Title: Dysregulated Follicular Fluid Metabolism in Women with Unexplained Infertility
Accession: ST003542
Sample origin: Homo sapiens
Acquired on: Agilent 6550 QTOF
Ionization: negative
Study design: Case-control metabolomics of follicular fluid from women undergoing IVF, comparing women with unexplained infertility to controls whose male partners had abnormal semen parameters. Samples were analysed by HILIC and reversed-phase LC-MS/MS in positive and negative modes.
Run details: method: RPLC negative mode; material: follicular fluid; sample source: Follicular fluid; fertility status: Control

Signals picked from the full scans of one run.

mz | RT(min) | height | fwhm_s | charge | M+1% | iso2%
232.981 | 19.20 | 4.6e2 | 16 | - | - | -
334.991 | 19.20 | 4.0e2 | 17 | - | - | -
160.912 | 19.21 | 1.1e3 | 22 | - | - | -
192.983 | 19.21 | 1.1e3 | 10 | - | - | -
242.981 | 19.21 | 7.7e2 | 41 | - | - | -
261.808 | 19.21 | 5.8e2 | 15 | - | - | -
209.828 | 19.21 | 3.8e2 | 27 | - | - | -
207.000 | 19.21 | 3.3e2 | 7 | - | - | -
272.900 | 19.23 | 9.2e2 | 39 | - | - | -
129.889 | 19.23 | 8.5e2 | 46 | - | - | -
266.794 | 19.23 | 7.2e2 | 34 | - | - | -
220.980 | 19.23 | 5.7e2 | 44 | - | - | -
250.891 | 19.23 | 5.2e2 | 16 | - | - | -
281.240 | 19.23 | 5.0e2 | 25 | - | - | -
171.015 | 19.23 | 4.5e2 | 11 | - | - | -
229.869 | 19.23 | 4.2e2 | 20 | - | - | -
212.887 | 19.25 | 6.8e2 | 13 | - | - | -
157.855 | 19.25 | 5.8e2 | 4 | - | - | -
310.908 | 19.25 | 4.9e2 | 38 | - | - | -
202.798 | 19.25 | 4.8e2 | 14 | - | - | -
264.988 | 19.25 | 4.4e2 | 7 | - | - | -
320.735 | 19.25 | 4.0e2 | 27 | - | - | -
322.732 | 19.25 | 3.6e2 | 20 | - | - | -
204.821 | 19.26 | 8.9e2 | 26 | - | - | -
140.915 | 19.26 | 8.9e2 | 11 | - | - | -
256.948 | 19.26 | 6.2e2 | 45 | - | - | -
216.984 | 19.26 | 4.6e2 | 10 | - | - | -
178.975 | 19.28 | 6.7e2 | 18 | - | - | -
212.853 | 19.28 | 6.3e2 | 10 | - | - | -
216.913 | 19.28 | 5.8e2 | 8 | - | - | -
180.854 | 19.28 | 5.1e2 | 10 | - | - | -
212.992 | 19.28 | 4.0e2 | 9 | - | - | -
144.988 | 19.28 | 3.9e2 | 12 | - | - | -
176.957 | 19.28 | 3.4e2 | 26 | - | - | -
179.837 | 19.32 | 7.6e2 | 27 | - | - | -
214.920 | 19.32 | 5.6e2 | 49 | - | - | -
121.025 | 19.32 | 5.1e2 | 25 | - | - | -
181.893 | 19.32 | 3.7e2 | 18 | - | - | -
196.979 | 19.32 | 3.3e2 | 25 | - | - | -
280.978 | 19.35 | 4.0e2 | 15 | - | - | -
176.908 | 19.37 | 6.9e2 | 9 | - | - | -
256.816 | 19.37 | 6.5e2 | 9 | - | - | -
228.845 | 19.37 | 6.3e2 | 19 | - | - | -
124.888 | 19.37 | 3.7e2 | 16 | - | - | -
154.950 | 19.39 | 1.3e3 | 12 | - | - | -
170.829 | 19.39 | 8.9e2 | 52 | - | - | -
270.975 | 19.39 | 4.3e2 | 10 | - | - | -
182.984 | 19.39 | 4.2e2 | 16 | - | - | -
206.864 | 19.39 | 3.0e2 | 13 | - | - | -
180.984 | 19.40 | 1.1e3 | 50 | - | - | -
260.781 | 19.40 | 8.2e2 | 16 | - | - | -
260.755 | 19.40 | 3.9e2 | 5 | - | - | -
102.952 | 19.40 | 3.3e2 | 21 | - | - | -
263.846 | 19.42 | 7.1e2 | 6 | - | - | -
162.995 | 19.42 | 4.6e2 | 16 | - | - | -
178.836 | 19.42 | 4.2e2 | 26 | - | - | -
222.918 | 19.44 | 8.3e2 | 25 | - | - | -
186.866 | 19.44 | 6.3e2 | 6 | - | - | -
181.833 | 19.44 | 3.9e2 | 16 | - | - | -
146.983 | 19.44 | 3.7e2 | 20 | - | - | -
280.931 | 19.45 | 1.5e3 | 62 | - | - | -
158.917 | 19.45 | 9.8e2 | 7 | - | - | -
222.837 | 19.45 | 8.4e2 | 25 | - | - | -
228.955 | 19.45 | 5.7e2 | 7 | - | - | -
212.850 | 19.45 | 5.3e2 | 9 | - | - | -
202.822 | 19.45 | 4.6e2 | 16 | - | - | -
224.991 | 19.45 | 4.3e2 | 11 | - | - | -
331.913 | 19.47 | 8.1e2 | 24 | - | - | -
253.819 | 19.49 | 5.4e2 | 12 | - | - | -
190.884 | 19.49 | 4.8e2 | 16 | - | - | -
202.912 | 19.49 | 4.4e2 | 28 | - | - | -
178.973 | 19.52 | 7.3e2 | 10 | - | - | -
115.917 | 19.52 | 5.5e2 | 39 | - | - | -
260.927 | 19.52 | 4.8e2 | 11 | - | - | -
214.849 | 19.52 | 4.6e2 | 31 | - | - | -
340.997 | 19.52 | 4.2e2 | 10 | - | - | -
103.916 | 19.52 | 3.9e2 | 31 | - | - | -
317.823 | 19.52 | 3.4e2 | 8 | - | - | -
280.983 | 19.52 | 3.1e2 | 8 | - | - | -
154.945 | 19.54 | 1.3e3 | 10 | - | - | -
176.913 | 19.54 | 1.0e3 | 20 | - | - | -
160.912 | 19.54 | 8.5e2 | 9 | - | - | -
256.817 | 19.54 | 6.9e2 | 80 | - | - | -
180.854 | 19.54 | 5.2e2 | 30 | - | - | -
216.986 | 19.54 | 4.5e2 | 15 | - | - | -
133.883 | 19.54 | 4.3e2 | 17 | - | - | -
170.830 | 19.55 | 6.1e2 | 5 | - | - | -
278.934 | 19.55 | 4.9e2 | 34 | - | - | -
212.967 | 19.55 | 3.8e2 | 12 | - | - | -
176.993 | 19.55 | 3.8e2 | 18 | - | - | -
232.982 | 19.55 | 3.3e2 | 10 | - | - | -
202.956 | 19.57 | 1.1e3 | 34 | - | - | -
217.845 | 19.57 | 9.0e2 | 52 | - | - | -
208.899 | 19.57 | 9.0e2 | 71 | - | - | -
264.775 | 19.57 | 8.4e2 | 25 | - | - | -
312.899 | 19.57 | 6.3e2 | 13 | - | - | -
256.815 | 19.57 | 5.6e2 | 18 | - | - | -
218.983 | 19.57 | 5.4e2 | 7 | - | - | -
228.958 | 19.57 | 5.2e2 | 5 | - | - | -
200.949 | 19.57 | 4.7e2 | 11 | - | - | -
157.904 | 19.57 | 4.0e2 | 7 | - | - | -
261.810 | 19.57 | 3.6e2 | 4 | - | - | -
258.759 | 19.59 | 5.5e2 | 16 | - | - | -
263.846 | 19.59 | 4.9e2 | 7 | - | - | -
220.977 | 19.59 | 4.5e2 | 7 | - | - | -
279.226 | 19.60 | 3.9e2 | 17 | - | - | -
235.925 | 19.60 | 3.6e2 | 9 | - | - | -
232.922 | 19.62 | 1.0e3 | 26 | - | - | -
176.833 | 19.62 | 7.4e2 | 26 | - | - | -
216.917 | 19.62 | 7.3e2 | 18 | - | - | -
212.889 | 19.62 | 6.6e2 | 60 | - | - | -
279.851 | 19.62 | 6.1e2 | 61 | - | - | -
171.016 | 19.62 | 3.6e2 | 6 | - | - | -
130.963 | 19.62 | 2.8e2 | 16 | - | - | -
192.984 | 19.64 | 8.8e2 | 84 | - | - | -
253.820 | 19.64 | 6.8e2 | 6 | - | - | -
210.944 | 19.64 | 5.8e2 | 12 | - | - | -
185.873 | 19.64 | 4.9e2 | 7 | - | - | -
220.843 | 19.65 | 9.7e2 | 7 | - | - | -
246.917 | 19.65 | 6.2e2 | 13 | - | - | -
264.985 | 19.65 | 4.4e2 | 14 | - | - | -
276.983 | 19.65 | 4.1e2 | 10 | - | - | -
222.979 | 19.65 | 3.3e2 | 8 | - | - | -
204.820 | 19.67 | 7.4e2 | 38 | - | - | -
348.876 | 19.67 | 5.4e2 | 21 | - | - | -
238.889 | 19.67 | 4.3e2 | 18 | - | - | -
298.900 | 19.67 | 3.6e2 | 24 | - | - | -
222.918 | 19.69 | 6.1e2 | 27 | - | - | -
286.874 | 19.69 | 3.9e2 | 21 | - | - | -
154.948 | 19.72 | 1.3e3 | 7 | - | - | -
130.988 | 19.72 | 7.2e2 | 82 | - | - | -
236.925 | 19.72 | 6.9e2 | 13 | - | - | -
196.981 | 19.72 | 6.5e2 | 33 | - | - | -
124.887 | 19.72 | 4.7e2 | 24 | - | - | -
254.982 | 19.72 | 4.6e2 | 22 | - | - | -
256.982 | 19.72 | 3.8e2 | 8 | - | - | -
218.926 | 19.74 | 1.1e3 | 35 | - | - | -
152.879 | 19.74 | 9.3e2 | 104 | - | - | -
216.913 | 19.74 | 6.4e2 | 15 | - | - | -
224.990 | 19.74 | 4.6e2 | 19 | - | - | -
240.997 | 19.74 | 4.4e2 | 11 | - | - | -
110.923 | 19.74 | 4.2e2 | 5 | - | - | -
254.933 | 19.75 | 1.7e3 | 187 | - | - | -
162.015 | 19.75 | 1.0e3 | 21 | - | - | -
222.840 | 19.75 | 8.5e2 | 8 | - | - | -
218.982 | 19.75 | 7.1e2 | 7 | - | - | -
250.897 | 19.75 | 6.7e2 | 28 | - | - | -
253.822 | 19.75 | 5.8e2 | 17 | - | - | -
181.833 | 19.75 | 3.7e2 | 12 | - | - | -
134.862 | 19.77 | 1.1e3 | 17 | - | - | -
207.831 | 19.77 | 1.0e3 | 49 | - | - | -
112.903 | 19.77 | 6.6e2 | 17 | - | - | -
148.945 | 19.77 | 5.2e2 | 22 | - | - | -
317.826 | 19.77 | 3.8e2 | 12 | - | - | -
214.851 | 19.77 | 3.5e2 | 9 | - | - | -
142.989 | 19.77 | 3.5e2 | 11 | - | - | -
260.781 | 19.79 | 8.0e2 | 45 | - | - | -
266.789 | 19.79 | 5.9e2 | 11 | - | - | -
261.810 | 19.79 | 5.3e2 | 5 | - | - | -
229.867 | 19.79 | 4.8e2 | 13 | - | - | -
146.983 | 19.79 | 3.4e2 | 9 | - | - | -
168.985 | 19.80 | 5.3e2 | 22 | - | - | -
216.984 | 19.80 | 4.6e2 | 13 | - | - | -
212.967 | 19.80 | 3.6e2 | 11 | - | - | -
268.979 | 19.80 | 3.3e2 | 8 | - | - | -
190.888 | 19.82 | 5.1e2 | 15 | - | - | -
194.984 | 19.82 | 5.1e2 | 30 | - | - | -
143.861 | 19.82 | 4.6e2 | 14 | - | - | -
322.734 | 19.82 | 3.0e2 | 7 | - | - | -
312.886 | 19.84 | 5.5e2 | 8 | - | - | -
159.844 | 19.85 | 9.5e2 | 8 | - | - | -
192.881 | 19.85 | 8.4e2 | 33 | - | - | -
176.834 | 19.85 | 6.8e2 | 5 | - | - | -
216.918 | 19.85 | 6.7e2 | 49 | - | - | -
268.905 | 19.85 | 5.8e2 | 6 | - | - | -
202.914 | 19.85 | 4.6e2 | 11 | - | - | -
264.986 | 19.85 | 4.3e2 | 7 | - | - | -
255.226 | 19.87 | 1.3e3 | 90 | - | - | -
176.910 | 19.87 | 7.4e2 | 17 | - | - | -
220.977 | 19.87 | 4.8e2 | 12 | - | - | -
276.927 | 19.87 | 3.3e2 | 27 | - | - | -
215.003 | 19.87 | 3.0e2 | 7 | - | - | -
170.940 | 19.89 | 1.1e3 | 61 | - | - | -
214.920 | 19.89 | 6.7e2 | 18 | - | - | -
200.948 | 19.89 | 3.9e2 | 8 | - | - | -
250.893 | 19.92 | 5.1e2 | 22 | - | - | -
267.842 | 19.92 | 2.9e2 | 12 | - | - | -
215.864 | 19.92 | 2.6e2 | 12 | - | - | -
129.888 | 19.94 | 1.0e3 | 29 | - | - | -
332.909 | 19.94 | 6.5e2 | 21 | - | - | -
268.793 | 19.96 | 8.4e2 | 86 | - | - | -
158.916 | 19.96 | 7.2e2 | 29 | - | - | -
268.907 | 19.96 | 5.7e2 | 54 | - | - | -
140.950 | 19.96 | 4.9e2 | 20 | - | - | -
244.998 | 19.96 | 4.2e2 | 6 | - | - | -
310.908 | 19.96 | 3.7e2 | 29 | - | - | -
268.792 | 19.97 | 7.9e2 | 17 | - | - | -
127.867 | 19.97 | 5.0e2 | 39 | - | - | -
214.990 | 19.97 | 4.3e2 | 6 | - | - | -
232.919 | 19.99 | 8.7e2 | 10 | - | - | -
